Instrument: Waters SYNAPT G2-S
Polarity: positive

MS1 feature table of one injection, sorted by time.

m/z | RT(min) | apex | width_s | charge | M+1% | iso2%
541.258 | 8.99 | 5.1e2 | 44 | - | - | -
830.487 | 8.99 | 5.0e2 | 24 | - | - | -
587.598 | 8.99 | 4.7e2 | 25 | - | - | -
804.666 | 8.99 | 4.2e2 | 29 | - | - | -
756.569 | 8.99 | 4.2e2 | 25 | - | - | -
711.547 | 8.99 | 4.1e2 | 24 | - | - | -
356.776 | 8.99 | 4.1e2 | 25 | - | - | -
321.130 | 9.05 | 1.6e3 | 49 | - | - | -
365.155 | 9.05 | 1.5e3 | 57 | - | - | -
177.129 | 9.05 | 1.2e3 | 28 | - | - | -
549.635 | 9.05 | 1.1e3 | 25 | - | - | -
752.580 | 9.05 | 1.1e3 | 29 | - | - | -
614.650 | 9.05 | 1.0e3 | 21 | - | - | -
289.140 | 9.05 | 9.4e2 | 40 | - | - | -
584.593 | 9.05 | 9.2e2 | 32 | - | - | -
438.722 | 9.05 | 9.2e2 | 32 | - | - | -
453.207 | 9.05 | 8.4e2 | 53 | - | - | -
559.618 | 9.05 | 8.2e2 | 25 | - | - | -
622.606 | 9.05 | 7.9e2 | 25 | - | - | -
674.587 | 9.05 | 7.8e2 | 32 | - | - | -
516.696 | 9.05 | 7.8e2 | 21 | - | - | -
672.586 | 9.05 | 7.3e2 | 21 | - | - | -
610.597 | 9.05 | 6.9e2 | 32 | 1 | 59 | -
582.621 | 9.05 | 6.8e2 | 25 | - | - | -
481.682 | 9.05 | 6.5e2 | 25 | - | - | -
530.625 | 9.05 | 5.5e2 | 20 | - | - | -
494.687 | 9.05 | 5.4e2 | 29 | - | - | -
762.520 | 9.05 | 5.0e2 | 20 | - | - | -
712.545 | 9.05 | 4.5e2 | 29 | - | - | -
439.190 | 9.13 | 9.8e2 | 40 | - | - | -
395.166 | 9.13 | 7.3e2 | 57 | - | - | -
722.506 | 9.13 | 6.0e2 | 28 | - | - | -
585.285 | 9.13 | 4.8e2 | 36 | - | - | -
802.243 | 9.13 | 4.8e2 | 77 | - | - | -
728.538 | 9.13 | 4.7e2 | 32 | - | - | -
166.107 | 9.19 | 1.1e3 | 32 | - | - | -
483.218 | 9.19 | 8.7e2 | 49 | - | - | -
204.122 | 9.19 | 8.1e2 | 28 | - | - | -
486.500 | 9.19 | 6.4e2 | 20 | - | - | -
527.242 | 9.19 | 5.9e2 | 69 | - | - | -
182.190 | 9.19 | 5.5e2 | 52 | - | - | -
390.715 | 9.19 | 5.4e2 | 32 | - | - | -
232.810 | 9.19 | 5.3e2 | 17 | - | - | -
497.234 | 9.19 | 5.2e2 | 20 | - | - | -
258.279 | 9.25 | 1.3e3 | 32 | - | - | -
216.086 | 9.25 | 1.3e3 | 15 | - | - | -
138.055 | 9.25 | 8.5e2 | 32 | - | - | -
347.183 | 9.25 | 6.7e2 | 69 | - | - | -
489.315 | 9.25 | 3.3e2 | 32 | - | - | -
187.144 | 9.33 | 1.5e3 | 28 | - | - | -
307.074 | 9.33 | 1.5e3 | 20 | - | - | -
224.128 | 9.33 | 1.4e3 | 60 | - | - | -
168.102 | 9.33 | 1.3e3 | 17 | - | - | -
188.128 | 9.33 | 1.3e3 | 20 | - | - | -
173.128 | 9.33 | 1.1e3 | 28 | - | - | -
150.112 | 9.33 | 1.1e3 | 37 | - | - | -
351.099 | 9.33 | 9.5e2 | 25 | - | - | -
148.096 | 9.33 | 9.0e2 | 20 | - | - | -
721.504 | 9.33 | 8.6e2 | 24 | - | - | -
252.170 | 9.33 | 6.5e2 | 17 | - | - | -
550.627 | 9.33 | 6.1e2 | 41 | - | - | -
174.089 | 9.33 | 4.8e2 | 24 | - | - | -
701.408 | 9.33 | 3.8e2 | 20 | - | - | -
114.092 | 9.39 | 1.6e3 | 17 | - | - | -
429.237 | 9.39 | 1.5e3 | 57 | - | - | -
101.071 | 9.39 | 1.3e3 | 13 | - | - | -
215.140 | 9.39 | 1.2e3 | 24 | - | - | -
255.091 | 9.39 | 1.1e3 | 20 | - | - | -
308.184 | 9.39 | 1.0e3 | 33 | - | - | -
705.133 | 9.39 | 9.4e2 | 20 | - | - | -
375.215 | 9.39 | 9.3e2 | 17 | - | - | -
189.160 | 9.39 | 9.2e2 | 20 | - | - | -
457.267 | 9.39 | 8.8e2 | 25 | - | - | -
226.143 | 9.39 | 8.1e2 | 17 | - | - | -
297.021 | 9.39 | 7.2e2 | 17 | - | - | -
130.087 | 9.39 | 7.2e2 | 28 | - | - | -
143.117 | 9.39 | 5.5e2 | 17 | - | - | -
533.341 | 9.39 | 5.3e2 | 37 | - | - | -
417.031 | 9.39 | 4.0e2 | 37 | - | - | -
375.097 | 9.47 | 1.6e3 | 12 | - | - | -
268.263 | 9.47 | 1.4e3 | 25 | - | - | -
310.177 | 9.47 | 1.4e3 | 17 | - | - | -
318.190 | 9.47 | 1.4e3 | 17 | - | - | -
216.123 | 9.47 | 1.4e3 | 17 | - | - | -
310.200 | 9.47 | 1.2e3 | 21 | - | - | -
663.447 | 9.47 | 1.1e3 | 17 | - | - | -
371.101 | 9.47 | 8.5e2 | 28 | - | - | -
283.050 | 9.47 | 6.0e2 | 28 | - | - | -
837.244 | 9.47 | 5.3e2 | 32 | - | - | -
121.040 | 9.47 | 4.9e2 | 20 | - | - | -
285.334 | 9.47 | 4.7e2 | 82 | - | - | -
509.358 | 9.47 | 4.7e2 | 32 | - | - | -
237.196 | 9.47 | 4.1e2 | 24 | - | - | -
223.063 | 9.47 | 4.1e2 | 28 | - | - | -
138.092 | 9.47 | 3.4e2 | 24 | - | - | -
346.309 | 9.52 | 6.5e2 | 223 | - | - | -
162.493 | 9.60 | 1.2e3 | 20 | - | - | -
162.509 | 9.60 | 8.7e2 | 20 | - | - | -
613.181 | 9.60 | 8.4e2 | 142 | - | - | -
326.377 | 9.60 | 8.3e2 | 100 | - | - | -
507.050 | 9.66 | 1.3e3 | 20 | - | - | -
162.536 | 9.66 | 6.7e2 | 20 | - | - | -
152.071 | 9.66 | 6.1e2 | 41 | - | - | -
431.139 | 9.66 | 6.1e2 | 20 | - | - | -
133.063 | 9.66 | 5.0e2 | 64 | - | - | -
162.092 | 9.72 | 1.5e3 | 25 | - | - | -
207.989 | 9.72 | 1.4e3 | 15 | - | - | -
162.217 | 9.72 | 1.4e3 | 25 | - | - | -
264.126 | 9.72 | 8.2e2 | 20 | - | - | -
282.135 | 9.72 | 4.7e2 | 20 | - | - | -
177.113 | 9.72 | 3.6e2 | 53 | - | - | -
203.139 | 9.80 | 1.4e3 | 15 | - | - | -
356.071 | 9.80 | 9.1e2 | 44 | - | - | -
401.236 | 9.80 | 5.8e2 | 60 | - | - | -
550.341 | 9.80 | 3.9e2 | 25 | - | - | -
837.232 | 9.86 | 1.3e3 | 196 | - | - | -
214.252 | 9.86 | 6.3e2 | 105 | - | - | -
476.309 | 9.86 | 3.7e2 | 28 | - | - | -
283.175 | 9.94 | 6.7e2 | 60 | - | - | -
764.209 | 9.94 | 6.1e2 | 17 | - | - | -
354.284 | 9.94 | 4.8e2 | 48 | - | - | -
400.983 | 9.94 | 4.2e2 | 33 | - | - | -
520.331 | 9.94 | 3.7e2 | 37 | - | - | -
178.107 | 10.00 | 1.3e3 | 37 | - | - | -
375.098 | 10.00 | 9.4e2 | 20 | - | - | -
348.324 | 10.00 | 8.0e2 | 32 | - | - | -
237.196 | 10.00 | 5.9e2 | 74 | - | - | -
324.327 | 10.00 | 4.5e2 | 24 | - | - | -
407.108 | 10.08 | 1.6e3 | 17 | - | - | -
191.040 | 10.08 | 1.6e3 | 12 | - | - | -
186.106 | 10.08 | 1.5e3 | 40 | - | - | -
104.071 | 10.08 | 1.4e3 | 17 | - | - | -
343.294 | 10.08 | 6.9e2 | 32 | - | - | -
132.055 | 10.08 | 6.8e2 | 24 | - | - | -
371.101 | 10.08 | 5.3e2 | 28 | - | - | -
324.986 | 10.08 | 5.0e2 | 151 | - | - | -
209.012 | 10.08 | 4.7e2 | 45 | - | - | -
109.076 | 10.08 | 4.5e2 | 32 | - | - | -
168.047 | 10.08 | 4.0e2 | 37 | - | - | -
219.186 | 10.08 | 4.0e2 | 40 | - | - | -
184.090 | 10.13 | 1.1e3 | 32 | - | - | -
429.087 | 10.13 | 1.1e3 | 50 | 1 | 46 | -
130.086 | 10.13 | 1.1e3 | 53 | - | - | -
380.153 | 10.13 | 9.2e2 | 33 | - | - | -
187.107 | 10.13 | 6.6e2 | 33 | - | - | -
137.060 | 10.13 | 5.8e2 | 20 | - | - | -
663.458 | 10.13 | 5.3e2 | 44 | - | - | -
415.251 | 10.13 | 4.5e2 | 52 | - | - | -
173.128 | 10.19 | 1.5e3 | 33 | - | - | -
133.085 | 10.19 | 1.5e3 | 40 | - | - | -
159.076 | 10.19 | 8.4e2 | 52 | - | - | -
160.096 | 10.19 | 7.6e2 | 33 | - | - | -
486.502 | 10.19 | 6.7e2 | 199 | - | - | -
116.071 | 10.19 | 5.9e2 | 28 | - | - | -
119.090 | 10.19 | 5.8e2 | 32 | - | - | -
296.293 | 10.19 | 5.6e2 | 28 | - | - | -
181.133 | 10.19 | 5.3e2 | 28 | - | - | -
180.103 | 10.19 | 5.0e2 | 28 | - | - | -
556.439 | 10.19 | 3.9e2 | 57 | - | - | -
375.095 | 10.19 | 3.7e2 | 28 | - | - | -
309.183 | 10.19 | 3.6e2 | 40 | - | - | -
307.203 | 10.19 | 3.6e2 | 17 | - | - | -
154.087 | 10.19 | 3.0e2 | 33 | - | - | -
177.128 | 10.19 | 2.8e2 | 44 | - | - | -
152.106 | 10.19 | 2.6e2 | 32 | - | - | -
194.032 | 10.27 | 1.5e3 | 15 | - | - | -
663.848 | 10.27 | 1.5e3 | 20 | - | - | -
156.962 | 10.27 | 1.4e3 | 28 | - | - | -
361.365 | 10.27 | 1.3e3 | 129 | - | - | -
244.074 | 10.27 | 1.2e3 | 17 | - | - | -
327.201 | 10.27 | 1.0e3 | 20 | - | - | -
189.160 | 10.27 | 8.1e2 | 41 | - | - | -
139.051 | 10.27 | 6.8e2 | 37 | - | - | -
144.048 | 10.27 | 6.8e2 | 49 | - | - | -
111.056 | 10.27 | 6.6e2 | 25 | - | - | -
166.087 | 10.27 | 6.5e2 | 25 | - | - | -
252.170 | 10.27 | 6.3e2 | 37 | - | - | -
468.386 | 10.27 | 6.2e2 | 28 | - | - | -
159.113 | 10.27 | 5.9e2 | 41 | - | - | -
138.952 | 10.27 | 5.9e2 | 25 | - | - | -
477.298 | 10.27 | 5.2e2 | 85 | - | - | -
512.412 | 10.27 | 4.9e2 | 69 | - | - | -
297.143 | 10.27 | 3.7e2 | 20 | - | - | -
224.128 | 10.33 | 1.3e3 | 45 | - | - | -
269.149 | 10.33 | 1.1e3 | 20 | - | - | -
205.034 | 10.33 | 1.0e3 | 32 | - | - | -
207.033 | 10.33 | 6.8e2 | 48 | - | - | -
342.017 | 10.33 | 6.8e2 | 85 | - | - | -
221.084 | 10.33 | 6.3e2 | 77 | - | - | -
417.033 | 10.33 | 6.0e2 | 94 | - | - | -
371.064 | 10.33 | 6.0e2 | 68 | - | - | -
177.003 | 10.33 | 6.0e2 | 25 | - | - | -
204.123 | 10.33 | 5.3e2 | 21 | - | - | -
664.455 | 10.33 | 4.9e2 | 32 | - | - | -
752.234 | 10.33 | 4.8e2 | 48 | - | - | -
111.092 | 10.33 | 4.7e2 | 49 | - | - | -
173.091 | 10.33 | 4.4e2 | 32 | - | - | -
140.967 | 10.33 | 3.9e2 | 17 | - | - | -
343.993 | 10.33 | 3.8e2 | 49 | - | - | -
228.102 | 10.33 | 3.5e2 | 32 | - | - | -
